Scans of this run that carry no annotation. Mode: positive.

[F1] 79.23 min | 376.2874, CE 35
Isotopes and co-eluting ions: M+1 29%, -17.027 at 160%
367.3521 <47.2>, 364.6591 <19.8>
361.1264 <21.2>, 359.2973 <59.7>
358.1885 <100.0>, 357.3786 <65.7>
353.2423 <16.4>, 349.7696 <12.7>
348.3988 <23.0>, 341.3004 <35.1>
334.9799 <19.0>, 334.1943 <44.5>
331.3102 <29.3>, 330.3349 <34.7>
327.3969 <32.8>, 315.3038 <37.8>
311.1631 <6.7>, 309.2107 <8.3>
307.0901 <12.7>, 305.2996 <12.4>
302.3077 <12.3>, 299.9953 <20.5>
299.2240 <15.0>, 297.2079 <9.3>
290.0698 <14.3>, 285.2759 <11.0>
282.2824 <8.4>, 278.1831 <9.6>
248.0653 <7.8>, 235.0923 <15.8>
222.1539 <10.2>, 206.8218 <6.9>
199.1837 <8.6>, 192.9229 <8.9>
190.9823 <17.4>, 164.8585 <7.2>

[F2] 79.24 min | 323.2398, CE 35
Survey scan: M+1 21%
305.2161 <100.0>, 281.1945 <15.9>
277.1664 <9.5>, 265.1669 <7.8>
253.2330 <14.6>, 245.2287 <24.9>
240.8831 <8.5>, 239.2323 <7.9>
234.9504 <7.5>, 227.0638 <8.6>
213.2509 <9.3>, 211.0601 <18.6>
209.0683 <10.4>, 205.2039 <9.8>
197.1519 <13.6>, 195.0704 <7.6>
185.0530 <10.2>, 183.1287 <25.0>
181.0416 <7.4>, 172.9972 <10.2>
170.9535 <8.2>, 169.0234 <13.9>
157.0645 <7.3>, 155.0795 <9.6>
152.9685 <8.5>, 149.1218 <16.4>
147.0069 <7.4>, 143.0076 <9.3>
140.8737 <8.1>, 135.1052 <23.6>
133.0447 <12.4>, 123.0516 <8.8>
121.1003 <24.9>, 109.1204 <7.8>
105.1215 <13.5>, 95.0690 <9.6>

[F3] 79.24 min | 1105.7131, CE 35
1087.9540 <92.0>, 1087.1963 <100.0>
1075.2114 <41.3>, 1072.7594 <50.1>
1069.4219 <42.3>, 1065.9639 <25.9>
1063.8931 <77.2>, 1062.9076 <18.2>
993.2634 <28.9>, 972.7313 <61.0>
933.0092 <90.5>, 929.3513 <12.5>
872.8307 <31.1>, 856.7330 <28.8>
853.8723 <35.6>, 835.0897 <23.4>
814.4054 <17.3>, 807.3273 <32.0>
796.7917 <12.4>, 737.7152 <16.2>
735.8716 <70.1>, 701.6027 <10.5>
681.4891 <9.6>, 679.6772 <69.4>
671.6097 <16.3>, 573.5248 <15.4>
567.4893 <41.8>

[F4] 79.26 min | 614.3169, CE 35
612.5110 <7.9>, 605.2652 <8.3>
597.2958 <28.9>, 596.5838 <39.1>
595.8029 <100.0>, 594.0723 <9.4>
592.8920 <6.3>, 591.0093 <10.1>
581.5845 <9.6>, 578.4482 <19.2>
569.4140 <21.0>, 567.5933 <8.1>
558.9575 <5.6>, 551.6946 <15.5>
546.6045 <6.5>, 541.3526 <9.5>
534.7622 <11.8>, 525.7141 <10.1>
513.3613 <13.5>, 511.3588 <8.3>
497.4570 <5.7>, 487.5319 <5.7>
474.3839 <11.2>, 470.3924 <7.8>
457.5290 <11.3>, 455.9190 <8.1>
439.0919 <8.1>, 431.2190 <6.7>
425.3071 <9.6>, 423.4788 <6.5>
420.2751 <20.1>, 413.4335 <8.1>
401.3118 <33.3>, 337.3887 <6.5>
329.3923 <8.4>, 270.1388 <5.4>

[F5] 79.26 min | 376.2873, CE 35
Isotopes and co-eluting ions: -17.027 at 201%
367.4496 <13.6>, 366.7895 <15.4>
361.9098 <15.6>, 360.3526 <14.1>
359.2714 <79.1>, 358.2449 <100.0>
355.2340 <6.5>, 352.8033 <10.8>
349.1938 <12.8>, 348.0488 <11.6>
347.3649 <19.3>, 341.2926 <68.9>
339.9140 <8.8>, 334.0287 <27.7>
332.3203 <9.2>, 330.3615 <21.3>
327.1702 <37.7>, 320.1591 <9.9>
312.7105 <39.1>, 306.3330 <8.8>
300.3753 <10.0>, 297.3417 <4.6>
285.1976 <6.4>, 277.2104 <15.3>
272.0579 <7.5>, 269.8383 <7.2>
260.1273 <25.9>, 254.8452 <5.4>
248.0471 <11.5>, 244.1418 <5.4>
235.1651 <14.2>, 228.9607 <9.5>
223.0276 <5.8>, 221.2568 <5.5>
219.7473 <12.4>, 188.9380 <7.5>

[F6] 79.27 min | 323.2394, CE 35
314.3384 <8.5>, 305.2800 <100.0>
295.2495 <8.9>, 287.3131 <16.3>
281.2170 <9.2>, 267.2980 <6.5>
265.1017 <8.6>, 253.2142 <6.6>
247.2321 <45.2>, 245.2130 <30.5>
239.0976 <6.1>, 227.2162 <6.7>
217.1826 <5.4>, 209.1004 <9.4>
205.1632 <7.0>, 197.1966 <12.3>
195.1043 <6.7>, 185.0526 <12.4>
183.1367 <17.1>, 171.1199 <12.1>
169.1417 <8.8>, 167.1009 <8.5>
163.1922 <6.3>, 161.1370 <9.7>
157.1464 <12.7>, 149.0750 <11.4>
144.9988 <7.4>, 143.0979 <8.4>
135.0121 <16.1>, 128.9422 <6.7>
121.0312 <13.9>, 119.0473 <7.7>
111.0920 <6.1>, 107.0733 <10.0>
105.0358 <13.0>, 95.1220 <6.5>

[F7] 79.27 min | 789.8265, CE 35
776.0936 <5.7>, 775.2286 <18.0>
773.3518 <7.5>, 772.6480 <4.0>
771.7413 <100.0>, 766.9368 <8.5>
757.9360 <7.5>, 743.8051 <6.1>
730.0839 <9.3>, 727.6848 <5.9>
725.8458 <8.5>, 710.8603 <19.1>
692.3038 <4.0>, 684.3081 <5.3>
663.4349 <13.0>, 649.6290 <5.9>
641.2180 <5.8>, 633.6249 <7.8>
607.9908 <5.1>, 537.0449 <6.0>
535.4733 <14.0>, 502.3492 <4.3>
443.4871 <10.8>, 440.8643 <4.6>
431.6535 <6.6>, 398.7090 <18.4>
360.3636 <5.9>

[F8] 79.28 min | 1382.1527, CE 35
1363.7292 <75.9>, 1323.9856 <13.6>
1146.3613 <100.0>, 1099.1003 <98.8>
1031.1802 <74.2>, 1013.8524 <34.4>
973.1384 <20.1>, 957.3986 <15.3>

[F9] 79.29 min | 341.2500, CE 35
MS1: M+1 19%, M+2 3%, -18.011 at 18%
323.2971 <100.0>, 247.2293 <6.1>

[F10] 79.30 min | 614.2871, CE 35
604.5692 <50.0>, 598.9745 <13.8>
597.1981 <28.1>, 596.4598 <48.1>
595.6421 <100.0>, 591.2034 <23.5>
588.6389 <9.6>, 579.2191 <10.3>
578.1578 <10.4>, 577.4199 <11.5>
570.7794 <9.6>, 567.6190 <68.5>
555.1269 <12.2>, 551.6751 <9.6>
533.5724 <9.9>, 532.4197 <15.4>
530.2545 <16.1>, 524.8369 <8.8>
521.2692 <10.0>, 519.9617 <7.7>
483.4295 <23.1>, 455.3273 <10.7>
443.2120 <8.3>, 427.1649 <8.6>
423.0789 <8.4>, 414.7439 <8.8>
412.4510 <7.7>, 407.3781 <12.1>
383.0695 <9.3>, 381.4040 <14.9>
357.1558 <10.7>, 344.2996 <9.3>
329.0471 <13.9>, 310.9839 <9.0>
307.3034 <17.6>, 265.1956 <10.6>

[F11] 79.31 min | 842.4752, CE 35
839.2629 <10.9>, 836.1964 <10.4>
825.3999 <36.9>, 824.1561 <100.0>
815.9040 <9.9>, 805.0320 <14.4>
800.6150 <23.4>, 799.3890 <16.6>
796.0535 <24.2>, 788.4460 <15.0>
780.9704 <7.3>, 770.2542 <19.8>
752.5160 <18.5>, 729.9174 <27.5>
693.0748 <23.6>, 641.6165 <8.7>
623.9858 <9.6>, 621.1104 <9.0>
591.4123 <12.5>, 589.3628 <15.5>
577.0579 <22.8>, 546.9207 <11.7>
533.3873 <59.4>, 532.7526 <39.8>
523.5511 <11.1>, 503.5233 <7.3>
489.5220 <10.9>, 484.8817 <18.8>
472.7235 <18.0>, 447.1969 <12.0>
445.5133 <25.4>, 425.1598 <8.1>
401.1102 <15.2>, 345.2168 <9.0>
323.3439 <7.1>, 292.8499 <21.4>

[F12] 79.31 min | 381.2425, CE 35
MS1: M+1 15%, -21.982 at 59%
364.3194 <43.1>, 363.2878 <100.0>

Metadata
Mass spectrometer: LTQ-FT (Thermo Fisher Scientific)
Run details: blank or medium control
Study: LC-MS analysis of parsley
